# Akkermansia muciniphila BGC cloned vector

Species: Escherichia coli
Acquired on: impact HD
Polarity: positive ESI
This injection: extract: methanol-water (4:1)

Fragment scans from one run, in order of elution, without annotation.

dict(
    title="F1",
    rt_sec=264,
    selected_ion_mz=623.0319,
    data=[(287.9474, 4), (289.9440, 6), (311.9467, 4), (331.9544, 14), (351.9586, 6), (353.9558, 6), (393.9717, 19), (413.9768, 15), (415.9721, 14), (455.9865, 18), (457.9842, 8), (475.9935, 21), (477.9880, 32), (478.9919, 4), (540.0057, 97), (541.0095, 12), (558.0162, 31), (623.0313, 100)]
)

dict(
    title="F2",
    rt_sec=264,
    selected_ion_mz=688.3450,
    data=[(70.0660, 4), (116.0717, 13), (183.1494, 72), (184.1508, 9), (211.1437, 64), (212.1460, 10), (229.1536, 13), (250.0656, 4), (268.0705, 32), (269.0774, 8), (326.2080, 25), (327.2123, 4), (335.1501, 100), (336.1522, 22), (363.1463, 66), (364.1483, 18), (460.1961, 16), (573.2805, 4)]
)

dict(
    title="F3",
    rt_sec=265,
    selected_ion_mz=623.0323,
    data=[(287.9460, 4), (289.9431, 6), (290.9268, 4), (311.9479, 4), (331.9537, 11), (351.9597, 10), (353.9551, 4), (393.9714, 17), (413.9753, 10), (415.9725, 12), (455.9884, 20), (457.9850, 6), (475.9941, 20), (477.9904, 30), (540.0060, 78), (541.0086, 11), (558.0164, 30), (623.0325, 100)]
)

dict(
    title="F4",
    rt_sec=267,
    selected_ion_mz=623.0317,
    data=[(269.9360, 4), (289.9428, 6), (290.9274, 5), (331.9522, 10), (351.9597, 8), (353.9577, 4), (393.9701, 19), (413.9769, 16), (415.9693, 12), (455.9860, 18), (457.9827, 6), (475.9930, 19), (477.9893, 32), (478.9872, 4), (540.0050, 81), (541.0084, 10), (558.0150, 29), (623.0316, 100)]
)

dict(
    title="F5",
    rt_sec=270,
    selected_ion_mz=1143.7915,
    data=[(376.2596, 100), (377.2628, 23), (393.2865, 30), (394.2782, 11)]
)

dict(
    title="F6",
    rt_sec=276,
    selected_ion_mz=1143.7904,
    data=[(376.2599, 100), (377.2650, 36), (378.2684, 9), (393.2861, 35), (394.2734, 18), (398.2421, 8), (437.1902, 5)]
)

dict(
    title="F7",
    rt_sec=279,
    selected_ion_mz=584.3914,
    data=[(70.0662, 3), (142.0865, 5), (183.1161, 4), (310.2742, 100), (311.2779, 25), (317.1480, 3), (398.2427, 4), (584.3950, 13)]
)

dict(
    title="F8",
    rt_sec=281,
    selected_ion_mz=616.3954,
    data=[(142.0857, 7), (310.2744, 100), (311.2752, 19), (393.9764, 4), (398.2379, 5), (455.9880, 4), (477.9971, 6), (540.0110, 4), (558.0062, 5)]
)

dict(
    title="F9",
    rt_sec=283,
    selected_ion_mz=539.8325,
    data=[(70.0656, 9), (133.0616, 9), (155.0804, 4), (183.1487, 5), (213.0883, 12), (230.1140, 75), (231.1154, 6), (232.1173, 3), (240.1690, 4), (310.2742, 100), (311.2777, 34), (337.2231, 11), (365.2193, 6), (457.3433, 10), (485.3373, 11), (486.3426, 4)]
)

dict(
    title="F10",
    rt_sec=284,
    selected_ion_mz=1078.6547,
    data=[(230.1148, 17), (252.1364, 6), (310.2746, 96), (311.2789, 19), (337.2227, 17), (365.2205, 27), (366.2305, 5), (440.2503, 5), (457.3402, 15), (458.3513, 4), (485.3380, 17), (486.3431, 5), (594.3253, 100), (595.3275, 31), (741.3944, 6), (849.5437, 17), (850.5491, 15), (1078.6609, 53)]
)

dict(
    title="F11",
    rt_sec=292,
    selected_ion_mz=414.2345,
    data=[(329.1662, 3), (330.1736, 4), (396.2265, 25), (397.2302, 7), (414.2371, 100)]
)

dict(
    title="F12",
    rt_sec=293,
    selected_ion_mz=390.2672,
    data=[(120.0126, 3), (207.1108, 7), (275.1743, 4), (292.2038, 6), (293.1844, 7), (296.2614, 5), (302.1865, 14), (308.1973, 7), (374.2431, 3), (376.2607, 100), (377.2655, 5)]
)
